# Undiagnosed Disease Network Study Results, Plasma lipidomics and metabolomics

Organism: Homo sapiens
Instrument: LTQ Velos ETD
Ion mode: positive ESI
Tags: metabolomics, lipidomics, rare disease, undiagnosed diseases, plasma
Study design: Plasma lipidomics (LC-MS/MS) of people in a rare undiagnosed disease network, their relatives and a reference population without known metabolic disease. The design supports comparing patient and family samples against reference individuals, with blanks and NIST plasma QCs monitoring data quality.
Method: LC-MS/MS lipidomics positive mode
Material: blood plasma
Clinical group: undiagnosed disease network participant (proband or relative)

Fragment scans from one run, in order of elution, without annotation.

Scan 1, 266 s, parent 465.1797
331.0891 <39>; 387.1346 <557>; 408.3068 <71>; 409.0793 <999>; 433.0944 <879>; 447.2773 <40>

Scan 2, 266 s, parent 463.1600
275.0083 <135>; 351.0395 <211>; 407.1019 <999>; 463.1651 <256>

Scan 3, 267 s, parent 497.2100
97.0047 <179>; 127.0155 <45>; 149.0363 <60>; 167.0469 <66>; 179.0468 <41>; 181.0262 <113>; 182.0293 <39>; 189.0314 <224>; 195.0418 <224>; 196.0452 <96>; 197.0575 <453>; 241.0627 <137>; 245.0938 <999>; 284.1134 <42>; 301.1566 <299>; 313.1205 <68>; 314.1233 <145>; 315.1254 <42>; 369.1827 <61>; 370.1862 <261>; 371.1890 <104>; 391.1080 <56>; 401.2087 <473>; 419.2200 <105>; 439.1272 <65>; 440.1315 <327>; 441.1340 <177>; 447.1704 <102>

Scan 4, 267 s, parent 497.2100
197.0665 <125>; 370.1708 <46>; 371.2897 <37>; 401.2078 <447>; 419.2092 <999>; 439.1549 <76>; 440.1555 <346>; 441.1395 <284>; 447.1569 <244>; 465.1641 <558>; 479.1855 <270>

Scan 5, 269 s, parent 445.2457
205.1945 <34>; 251.2772 <63>; 257.1033 <36>; 276.9785 <48>; 279.0961 <35>; 287.2070 <49>; 311.2510 <33>; 327.0217 <58>; 329.0840 <86>; 331.2617 <65>; 339.3705 <38>; 357.2732 <47>; 362.9222 <90>; 364.1796 <31>; 369.3294 <49>; 371.1804 <62>; 374.2905 <49>; 385.2133 <138>; 387.0359 <99>; 391.4744 <57>; 399.4413 <87>; 403.2794 <67>; 403.8855 <84>; 405.0090 <59>; 409.3855 <472>; 427.2740 <999>; 429.0667 <266>

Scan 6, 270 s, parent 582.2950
195.0416 <335>; 313.1203 <64>; 369.1823 <182>; 439.1277 <775>; 495.1903 <999>

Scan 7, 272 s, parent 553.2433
465.1866 <122>; 466.2242 <161>; 495.2065 <999>

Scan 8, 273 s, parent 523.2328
179.0426 <43>; 463.1622 <99>; 465.1567 <999>; 487.1889 <77>; 504.4571 <56>; 505.4915 <138>

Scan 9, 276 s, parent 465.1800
331.1527 <40>; 387.1848 <532>; 408.3461 <31>; 409.1259 <999>; 433.1550 <860>; 447.3202 <113>

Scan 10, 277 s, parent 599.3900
166.0813 <38>; 184.1598 <499>; 216.1036 <301>; 298.1912 <999>; 302.2711 <127>; 385.3118 <226>; 459.3204 <31>; 467.3743 <144>; 499.2948 <429>; 539.2600 <79>; 581.4465 <35>

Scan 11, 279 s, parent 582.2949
195.0417 <174>; 313.1207 <75>; 369.1826 <204>; 439.1281 <618>; 495.1908 <999>

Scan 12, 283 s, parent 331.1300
83.0626 <98>; 175.0556 <696>; 181.1170 <87>; 227.0844 <101>; 231.0898 <438>; 275.1334 <999>; 313.3622 <129>

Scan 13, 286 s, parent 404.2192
128.9542 <800>; 164.9206 <738>; 208.8974 <228>; 234.0433 <219>; 240.9802 <204>; 272.8527 <199>; 295.2587 <271>; 296.3520 <198>; 322.9121 <293>; 346.1784 <999>; 346.9985 <202>; 349.0614 <450>; 374.1721 <218>; 385.3086 <449>; 386.3113 <344>

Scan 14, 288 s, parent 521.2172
264.2286 <190>; 265.3306 <47>; 279.2419 <66>; 280.2836 <63>; 345.1972 <32>; 347.3660 <250>; 439.1787 <35>; 461.2725 <44>; 467.3583 <34>; 477.2564 <30>; 485.4329 <85>; 502.5258 <999>; 503.4737 <609>; 504.4599 <44>

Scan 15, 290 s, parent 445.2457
117.0950 <31>; 165.1457 <48>; 287.2636 <56>; 292.2574 <39>; 308.3511 <53>; 329.2051 <39>; 347.2918 <119>; 353.2769 <71>; 355.1273 <33>; 359.3364 <33>; 363.0508 <314>; 373.3648 <36>; 384.1833 <50>; 385.1624 <198>; 391.2838 <67>; 399.3574 <108>; 409.3494 <382>; 426.5041 <56>; 427.3362 <999>; 429.0857 <497>; 436.7933 <138>

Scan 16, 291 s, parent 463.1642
189.1586 <32>; 245.1302 <41>; 253.1966 <72>; 275.1761 <245>; 313.1659 <65>; 319.2490 <31>; 321.1446 <31>; 337.4116 <39>; 343.1523 <42>; 351.1197 <183>; 381.2556 <38>; 391.3491 <39>; 399.4436 <150>; 403.2642 <141>; 404.9297 <64>; 406.0230 <34>; 407.1018 <491>; 409.3736 <45>; 417.4121 <57>; 419.0707 <90>; 421.2157 <36>; 427.3949 <237>; 444.3112 <122>; 445.3767 <999>; 446.2249 <50>

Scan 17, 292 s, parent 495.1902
165.0313 <98>; 181.0264 <48>; 189.0316 <39>; 195.0417 <999>; 245.0940 <91>; 283.1097 <32>; 313.1206 <83>; 369.1828 <141>; 383.0668 <40>; 439.1279 <651>; 495.1905 <316>

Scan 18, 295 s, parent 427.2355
100.0519 <251>; 120.1044 <286>; 128.9534 <761>; 156.8733 <286>; 234.7383 <299>; 262.9831 <999>; 332.1364 <304>; 344.8800 <452>; 409.3095 <637>

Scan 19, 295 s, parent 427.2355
129.0861 <34>; 269.2117 <388>; 273.2448 <36>; 287.2192 <57>; 303.2999 <41>; 313.3146 <133>; 315.2186 <80>; 329.1854 <42>; 338.3994 <42>; 341.8725 <47>; 343.2325 <96>; 345.0910 <446>; 349.2019 <34>; 353.3344 <38>; 363.3575 <53>; 367.3425 <140>; 369.0814 <325>; 381.2856 <41>; 383.0834 <171>; 384.4029 <34>; 385.3618 <36>; 391.2987 <212>; 392.2165 <48>; 395.3186 <45>; 397.0288 <41>; 399.3949 <63>; 409.3548 <999>; 410.4612 <138>

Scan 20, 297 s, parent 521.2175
265.2886 <57>; 279.2215 <145>; 280.3174 <72>; 311.3755 <42>; 329.3383 <46>; 347.2932 <489>; 407.3627 <30>; 439.1308 <33>; 461.2001 <40>; 463.1913 <52>; 467.4951 <57>; 485.2945 <112>; 502.5355 <999>; 503.4899 <756>; 504.3835 <41>

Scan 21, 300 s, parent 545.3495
305.2497 <54>; 323.2023 <115>; 375.1234 <82>; 377.0663 <61>; 387.2662 <62>; 391.2970 <51>; 423.3687 <292>; 427.1114 <54>; 428.2551 <44>; 429.2234 <88>; 433.2505 <51>; 458.1982 <82>; 459.9050 <70>; 460.9435 <94>; 463.0532 <187>; 473.2348 <68>; 485.0927 <296>; 486.0618 <87>; 487.1721 <307>; 488.2062 <84>; 491.3907 <90>; 501.0409 <209>; 503.2156 <54>; 509.2021 <52>; 513.3641 <155>; 527.2675 <999>; 528.2668 <145>; 537.2193 <43>

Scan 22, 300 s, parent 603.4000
112.0309 <162>; 124.0360 <144>; 124.0829 <150>; 128.9539 <262>; 164.9220 <300>; 206.7589 <136>; 248.7886 <137>; 269.2261 <203>; 287.2364 <240>; 305.2602 <167>; 450.4819 <166>; 470.6839 <149>; 492.2428 <156>; 545.3137 <999>; 562.6129 <133>; 585.3311 <150>

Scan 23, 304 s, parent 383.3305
107.1239 <38>; 157.1553 <36>; 163.2145 <87>; 197.1786 <61>; 203.1563 <40>; 217.2134 <37>; 239.2768 <57>; 253.1848 <45>; 271.2917 <70>; 285.2784 <51>; 299.0287 <59>; 301.1337 <45>; 303.2996 <39>; 309.3405 <36>; 323.0617 <127>; 325.2160 <46>; 329.1495 <47>; 341.2729 <33>; 347.2570 <50>; 365.3023 <999>; 366.3920 <57>; 383.3332 <506>

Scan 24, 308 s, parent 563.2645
219.2242 <31>; 324.2346 <30>; 390.1220 <32>; 447.3013 <37>; 481.3648 <78>; 501.2353 <34>; 503.0597 <298>; 504.1925 <46>; 505.1678 <130>; 506.5782 <114>; 507.2555 <999>; 519.2366 <32>; 527.2400 <139>; 531.2750 <53>; 544.3678 <440>; 545.4075 <462>; 546.4773 <40>

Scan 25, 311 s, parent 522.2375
189.1449 <56>; 207.1835 <69>; 265.1923 <63>; 279.2350 <335>; 280.2357 <241>; 297.2458 <62>; 311.2464 <43>; 329.2222 <164>; 330.3476 <86>; 345.2580 <36>; 346.3453 <34>; 347.2649 <999>; 348.2694 <730>; 365.2882 <62>; 437.2677 <74>; 439.8205 <54>; 449.1071 <490>; 458.4603 <38>; 462.3389 <41>; 466.1698 <84>; 467.5085 <106>; 468.4294 <96>; 485.5124 <178>; 486.4086 <158>; 503.4435 <782>; 504.4026 <582>; 505.3042 <164>; 513.4003 <142>

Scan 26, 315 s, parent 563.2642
348.1201 <38>; 415.3772 <48>; 416.0744 <39>; 443.1840 <56>; 463.3338 <33>; 465.3823 <53>; 471.8846 <33>; 478.2393 <50>; 479.0619 <75>; 481.1261 <254>; 503.1737 <363>; 504.2344 <59>; 505.1373 <252>; 506.0100 <69>; 507.2119 <703>; 508.1167 <31>; 517.5281 <50>; 519.0881 <88>; 519.7870 <35>; 521.2687 <52>; 526.4320 <49>; 527.3534 <123>; 543.7324 <59>; 544.4295 <999>; 545.3431 <818>; 546.4238 <76>; 551.3215 <38>; 554.3776 <81>

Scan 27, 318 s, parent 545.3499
215.1870 <74>; 301.2670 <67>; 373.0974 <106>; 375.1598 <506>; 377.2173 <148>; 387.2888 <54>; 395.2195 <61>; 401.3663 <78>; 416.0576 <143>; 427.2544 <59>; 433.2375 <75>; 460.0106 <104>; 461.3000 <104>; 462.9697 <213>; 471.2568 <104>; 473.2957 <77>; 477.9862 <90>; 485.1848 <205>; 487.0985 <242>; 489.1949 <81>; 491.2259 <64>; 499.3227 <140>; 501.2957 <121>; 502.9802 <67>; 509.3594 <141>; 513.3305 <254>; 527.2340 <999>; 527.9398 <152>

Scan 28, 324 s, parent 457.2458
233.0974 <39>; 341.2712 <37>; 343.3306 <39>; 357.1768 <31>; 371.9986 <63>; 373.1050 <32>; 397.0296 <105>; 397.9620 <33>; 399.2621 <220>; 411.3398 <92>; 413.2154 <100>; 421.3976 <102>; 429.3599 <34>; 438.2021 <57>; 439.3011 <999>

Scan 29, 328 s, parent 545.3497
123.1613 <43>; 184.1425 <90>; 269.2027 <59>; 275.2860 <43>; 303.1108 <43>; 347.1315 <48>; 375.1982 <168>; 377.0897 <60>; 387.2089 <84>; 401.1927 <64>; 403.4535 <68>; 411.0311 <134>; 458.3159 <90>; 478.2441 <181>; 483.2235 <131>; 485.3784 <281>; 487.2306 <145>; 489.2600 <70>; 500.7033 <152>; 501.3730 <209>; 502.2991 <47>; 503.1802 <72>; 508.9785 <77>; 513.4335 <155>; 518.2156 <39>; 518.9468 <59>; 527.3981 <999>; 536.2863 <49>

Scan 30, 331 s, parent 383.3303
107.1209 <58>; 145.0829 <50>; 157.1189 <124>; 175.1864 <68>; 177.2182 <49>; 199.2285 <38>; 213.2281 <55>; 231.2735 <38>; 239.2521 <84>; 243.2888 <74>; 247.3070 <67>; 253.1933 <35>; 257.2768 <68>; 271.2245 <52>; 281.2877 <39>; 301.1270 <36>; 323.0863 <104>; 323.7511 <33>; 325.2034 <88>; 327.2517 <62>; 337.2539 <39>; 341.3271 <64>; 347.2828 <90>; 355.3762 <48>; 356.7159 <44>; 365.3981 <999>; 366.3652 <125>

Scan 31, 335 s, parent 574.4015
93.0094 <58>; 128.9539 <85>; 188.2269 <66>; 251.0618 <55>; 262.9776 <64>; 357.1504 <64>; 375.1720 <999>; 425.0116 <70>; 431.2339 <730>; 487.2970 <154>; 556.5398 <90>

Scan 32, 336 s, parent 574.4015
252.3013 <54>; 294.1357 <36>; 353.2625 <49>; 375.2968 <39>; 385.4288 <61>; 431.2498 <236>; 458.5098 <48>; 464.2294 <42>; 485.2817 <44>; 487.2787 <999>; 488.0608 <38>; 489.0713 <131>; 490.0843 <79>; 492.1720 <55>; 492.9362 <136>; 502.7839 <42>; 514.1892 <87>; 515.1725 <113>; 516.3008 <125>; 517.1675 <63>; 520.7347 <41>; 530.1218 <116>; 538.3776 <76>; 539.3926 <58>; 542.2555 <68>; 543.2814 <45>; 556.2097 <693>; 557.3204 <535>

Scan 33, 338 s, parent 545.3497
184.0977 <62>; 243.2480 <33>; 255.1665 <49>; 303.1128 <36>; 305.8494 <41>; 352.2639 <61>; 357.2457 <37>; 375.2882 <52>; 377.0961 <35>; 428.9327 <53>; 431.3297 <50>; 446.2139 <49>; 451.4217 <83>; 459.9325 <48>; 460.8797 <142>; 463.0328 <104>; 472.3355 <41>; 474.8187 <45>; 485.0597 <143>; 487.3321 <86>; 491.4076 <35>; 503.4580 <36>; 509.1678 <39>; 510.4602 <42>; 513.4081 <104>; 520.0110 <46>; 527.2242 <999>; 545.3464 <404>

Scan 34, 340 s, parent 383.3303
145.0901 <50>; 157.1234 <123>; 159.1498 <36>; 163.1311 <98>; 175.0441 <46>; 177.1986 <44>; 183.0749 <41>; 189.1296 <52>; 191.2254 <38>; 199.2291 <50>; 213.1665 <63>; 229.1251 <55>; 239.2458 <46>; 243.2870 <76>; 247.2133 <114>; 253.2198 <51>; 271.2626 <81>; 273.2643 <36>; 281.2126 <59>; 285.2968 <49>; 322.9715 <109>; 324.2515 <46>; 325.1428 <40>; 337.3430 <31>; 347.4122 <33>; 355.2993 <64>; 365.2337 <999>; 366.2608 <48>

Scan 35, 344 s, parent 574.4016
90.0522 <31>; 102.1005 <33>; 108.0291 <37>; 111.1413 <39>; 128.9533 <74>; 140.8718 <48>; 170.8757 <44>; 170.8875 <35>; 250.2396 <38>; 256.9226 <35>; 274.0412 <32>; 291.2151 <38>; 291.8597 <39>; 314.2907 <40>; 371.1258 <35>; 371.1571 <32>; 375.1714 <999>; 397.7215 <47>; 431.2346 <762>; 487.2954 <103>; 497.8726 <47>; 555.3409 <63>; 555.4468 <54>; 567.1195 <40>; 567.5696 <35>

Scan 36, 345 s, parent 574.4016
279.1934 <33>; 281.2476 <31>; 375.2206 <37>; 431.2280 <249>; 453.1840 <36>; 455.3839 <39>; 486.3085 <64>; 487.3810 <999>; 488.9286 <89>; 490.2299 <59>; 493.1414 <99>; 511.2015 <59>; 512.2084 <38>; 514.2590 <115>; 515.3167 <57>; 516.2692 <74>; 517.2755 <53>; 525.3425 <35>; 530.0175 <62>; 531.1415 <31>; 538.4035 <68>; 539.3444 <49>; 542.4345 <69>; 543.2568 <39>; 555.4951 <99>; 556.4583 <335>; 557.3240 <278>; 574.4059 <352>

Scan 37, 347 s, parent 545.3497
275.1990 <71>; 277.9838 <82>; 279.0832 <97>; 352.4032 <77>; 359.1602 <94>; 360.1658 <75>; 361.3844 <88>; 363.1655 <112>; 370.3169 <87>; 377.3560 <101>; 399.3594 <91>; 401.3663 <120>; 405.4291 <95>; 416.1423 <108>; 426.1096 <74>; 451.3957 <83>; 460.4930 <98>; 461.4495 <124>; 463.0648 <173>; 485.2493 <218>; 487.2012 <231>; 509.3820 <175>; 513.3640 <211>; 516.1643 <106>; 526.6723 <385>; 527.3530 <999>; 528.3476 <82>; 536.0182 <194>

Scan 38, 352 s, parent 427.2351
110.8822 <73>; 129.0286 <96>; 185.1438 <44>; 268.2532 <69>; 269.0966 <373>; 281.1608 <44>; 299.2878 <47>; 311.2787 <53>; 315.2527 <195>; 327.2775 <44>; 329.2099 <83>; 340.0993 <70>; 341.9771 <53>; 345.1003 <404>; 366.4187 <49>; 367.2339 <87>; 368.0738 <51>; 369.0904 <246>; 374.8395 <58>; 381.2726 <65>; 385.0830 <58>; 391.3275 <89>; 395.1848 <46>; 399.3365 <79>; 409.2491 <999>; 410.3498 <224>; 418.4143 <46>; 427.2289 <211>

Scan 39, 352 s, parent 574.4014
262.2476 <30>; 319.1101 <42>; 375.1715 <999>; 377.2005 <65>; 395.2099 <49>; 431.2343 <776>; 487.2986 <222>

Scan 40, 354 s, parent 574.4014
375.2346 <42>; 431.2487 <302>; 451.4660 <42>; 452.4520 <102>; 487.2321 <999>; 493.1517 <35>; 511.4296 <31>; 514.2770 <62>; 515.2864 <36>; 516.2477 <46>; 517.2458 <34>; 524.6934 <50>; 542.4036 <67>; 555.5003 <114>; 556.4800 <265>; 557.3816 <309>

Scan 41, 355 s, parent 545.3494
133.1320 <157>; 297.1094 <74>; 359.1237 <75>; 371.2629 <39>; 397.3936 <209>; 399.4702 <40>; 411.3749 <90>; 447.5347 <35>; 460.3612 <79>; 473.3280 <45>; 485.2719 <402>; 486.1926 <162>; 486.9844 <352>; 489.0184 <73>; 491.4072 <36>; 495.2917 <41>; 501.4796 <301>; 503.2789 <57>; 509.6115 <209>; 513.5142 <243>; 527.3217 <999>; 528.4809 <129>

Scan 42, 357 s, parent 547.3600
135.1577 <42>; 279.3058 <56>; 323.2981 <72>; 397.3213 <45>; 406.4608 <41>; 417.3171 <49>; 435.4694 <34>; 455.2118 <157>; 461.3909 <43>; 462.3448 <79>; 463.1117 <44>; 464.8243 <105>; 474.8463 <69>; 487.2979 <160>; 488.4453 <156>; 489.3622 <133>; 490.3714 <55>; 493.5486 <36>; 503.1042 <107>; 511.3594 <109>; 512.3638 <52>; 515.3652 <149>; 528.7167 <250>; 529.5057 <999>; 530.3979 <418>; 538.4894 <377>; 539.3992 <71>; 547.3553 <731>

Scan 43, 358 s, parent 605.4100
118.1222 <596>; 123.0358 <353>; 128.9521 <638>; 138.1306 <385>; 164.9204 <416>; 248.9474 <342>; 296.1221 <392>; 339.2493 <999>; 501.4158 <402>; 523.2725 <631>; 546.2980 <344>; 562.2525 <477>; 587.5992 <685>

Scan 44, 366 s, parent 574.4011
319.1101 <53>; 375.1715 <999>; 431.2344 <774>; 487.2968 <191>

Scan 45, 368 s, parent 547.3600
262.2710 <55>; 285.0768 <39>; 337.3991 <38>; 371.3183 <34>; 381.4522 <44>; 427.0771 <31>; 432.3871 <75>; 435.3659 <40>; 462.4534 <31>; 463.1466 <36>; 487.2895 <421>; 488.3695 <407>; 489.3602 <38>; 491.3503 <43>; 493.4202 <50>; 502.5142 <45>; 504.3807 <31>; 511.4437 <130>; 514.3567 <34>; 515.4296 <38>; 519.4097 <44>; 528.5317 <208>; 529.3954 <999>; 530.5015 <190>; 538.5663 <60>; 539.4202 <37>

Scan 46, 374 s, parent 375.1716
263.0468 <551>; 319.1093 <999>; 375.1717 <466>

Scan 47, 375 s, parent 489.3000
154.8843 <39>; 174.8718 <33>; 175.9882 <42>; 209.1123 <61>; 214.9536 <36>; 263.0338 <59>; 266.1252 <312>; 267.1335 <183>; 268.1418 <95>; 307.8716 <38>; 360.2111 <44>; 375.1727 <82>; 376.1754 <554>; 377.1778 <999>; 421.7215 <47>; 432.2314 <65>; 433.2411 <326>; 471.3431 <263>

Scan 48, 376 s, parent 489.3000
267.1453 <99>; 269.1586 <33>; 303.3044 <56>; 321.3391 <47>; 375.3616 <36>; 376.1629 <93>; 377.2430 <180>; 389.3523 <44>; 429.2969 <37>; 431.3324 <98>; 432.3568 <327>; 433.2791 <999>; 435.3785 <38>; 445.2889 <175>; 453.2246 <126>; 471.3371 <499>; 472.4108 <163>; 481.0611 <56>

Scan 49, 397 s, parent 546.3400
104.1069 <40>; 184.0734 <999>; 185.0770 <348>; 186.0778 <217>; 528.3359 <43>; 546.3450 <41>

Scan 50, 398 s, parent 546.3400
184.0621 <919>; 185.0659 <349>; 186.0348 <194>; 526.4480 <37>; 527.3780 <344>; 528.3792 <999>; 529.4435 <157>

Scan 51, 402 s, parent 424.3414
111.0647 <39>; 121.0875 <37>; 125.0810 <35>; 133.0744 <40>; 147.1175 <35>; 149.1521 <39>; 157.0548 <50>; 161.1612 <53>; 165.1677 <58>; 167.1697 <55>; 175.1654 <61>; 179.1518 <37>; 189.1786 <79>; 193.1209 <48>; 241.1820 <52>; 245.1898 <301>; 253.1534 <45>; 255.1369 <63>; 263.2206 <197>; 269.1462 <69>; 281.1447 <58>; 283.1845 <86>; 295.2317 <78>; 309.1934 <76>; 323.2508 <37>; 365.2425 <162>; 406.3053 <35>; 424.3351 <999>
